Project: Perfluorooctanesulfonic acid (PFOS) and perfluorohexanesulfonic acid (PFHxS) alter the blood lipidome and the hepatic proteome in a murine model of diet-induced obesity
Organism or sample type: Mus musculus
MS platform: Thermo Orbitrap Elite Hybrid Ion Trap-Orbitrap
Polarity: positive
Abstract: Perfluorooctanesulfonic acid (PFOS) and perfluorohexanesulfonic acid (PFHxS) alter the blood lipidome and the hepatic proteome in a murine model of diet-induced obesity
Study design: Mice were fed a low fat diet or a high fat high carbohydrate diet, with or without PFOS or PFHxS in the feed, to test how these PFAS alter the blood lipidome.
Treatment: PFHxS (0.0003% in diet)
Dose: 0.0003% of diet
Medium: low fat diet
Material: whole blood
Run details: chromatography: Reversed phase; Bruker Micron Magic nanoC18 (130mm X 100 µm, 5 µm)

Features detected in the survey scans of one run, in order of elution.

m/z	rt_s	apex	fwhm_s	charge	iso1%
706.408	1559	9.3e2	19	-	-
479.611	1559	7.3e2	22	-	-
652.146	1559	6.1e2	55	-	-
481.262	1561	1.5e3	90	-	-
728.365	1561	7.4e2	31	-	-
869.003	1561	6.6e2	27	-	-
466.588	1561	6.6e2	13	-	-
451.933	1564	2.8e3	13	3	49
717.374	1564	1.6e3	41	-	-
736.878	1564	8.4e2	55	2	111
487.294	1564	6.8e2	17	-	-
701.365	1564	5.8e2	19	-	-
891.017	1564	5.1e2	33	-	-
699.378	1566	8.4e3	16	2	74
696.369	1566	5.5e3	14	2	72
655.351	1566	2.8e3	29	-	-
459.260	1566	1.6e3	14	3	60
704.356	1566	1.3e3	11	2	68
861.493	1566	1.1e3	31	-	-
1221.706	1566	8.7e2	87	1	71
471.909	1566	7.1e2	9	3	68
742.196	1566	6.8e2	54	-	-
616.140	1566	5.6e2	36	-	-
594.347	1568	9.8e2	8	-	-
734.401	1568	9.0e2	50	2	91
573.996	1568	8.8e2	42	-	-
547.332	1568	7.3e2	66	-	-
473.915	1568	7.1e2	12	-	-
772.438	1568	6.8e2	24	-	-
459.280	1568	5.6e2	80	-	-
717.876	1570	1.2e3	45	-	-
588.671	1570	1.1e3	38	-	-
838.979	1570	1.1e3	56	-	-
457.608	1570	8.4e2	14	-	-
465.270	1570	8.3e2	27	-	-
747.900	1570	7.9e2	38	-	-
687.201	1570	5.5e2	27	-	-
860.490	1572	1.6e3	19	2	65
651.145	1572	1.1e3	102	-	-
882.503	1572	9.5e2	54	-	-
494.621	1572	6.0e2	32	-	-
883.004	1573	1.7e3	14	-	-
574.330	1573	9.0e2	31	-	-
684.341	1573	6.8e2	8	-	-
759.392	1573	6.2e2	21	-	-
758.892	1573	5.9e2	31	3	111
603.347	1575	1.5e3	20	3	95
473.935	1575	1.2e3	37	-	-
904.516	1575	1.1e3	37	-	-
596.334	1575	9.8e2	13	-	-
739.387	1575	8.8e2	64	2	97
488.590	1575	7.0e2	21	-	-
580.306	1575	6.7e2	11	-	-
611.008	1575	6.4e2	17	-	-
749.932	1575	5.6e2	17	-	-
913.030	1575	5.3e2	30	-	-
634.341	1575	5.2e2	16	-	-
564.075	1575	5.1e2	11	-	-
718.913	1578	1.3e4	16	2	61
716.435	1578	1.2e4	14	2	65
721.391	1578	6.2e3	14	2	70
466.608	1578	2.4e3	18	3	89
677.365	1578	2.3e3	25	2	69
589.006	1578	1.5e3	15	-	-
486.585	1578	9.4e2	8	-	-
748.402	1578	8.2e2	23	-	-
726.368	1578	7.1e2	15	-	-
506.087	1578	5.8e2	23	-	-
718.382	1580	3.0e3	14	2	82
472.284	1580	1.0e3	38	3	119
543.118	1580	8.2e2	215	-	-
594.681	1580	5.9e2	26	-	-
609.022	1585	1.1e3	31	-	-
596.155	1585	6.9e2	21	-	-
449.114	1585	5.5e2	26	-	-
631.025	1586	6.2e2	13	-	-
766.419	1586	5.7e2	20	-	-
604.015	1588	8.9e2	30	-	-
501.260	1588	5.9e2	23	-	-
935.043	1588	5.6e2	15	-	-
488.611	1590	1.4e3	12	3	85
640.359	1590	1.1e3	44	-	-
625.350	1590	8.4e2	32	3	117
678.367	1590	8.4e2	28	-	-
614.179	1590	5.2e2	20	-	-
738.448	1591	8.0e3	12	2	62
740.926	1591	7.8e3	13	2	73
905.018	1591	1.1e3	42	2	64
740.897	1591	1.0e3	19	2	52
816.464	1591	6.4e2	33	2	70
732.413	1593	1.1e4	12	2	66
743.404	1593	3.2e3	18	2	68
481.284	1593	2.6e3	12	3	81
618.022	1593	1.7e3	39	3	111
486.959	1593	1.2e3	13	3	114
623.698	1593	1.1e3	23	-	-
494.286	1593	1.0e3	19	-	-
958.552	1593	5.8e2	17	-	-
948.542	1595	1.2e3	23	2	85
926.529	1595	9.8e2	36	2	84
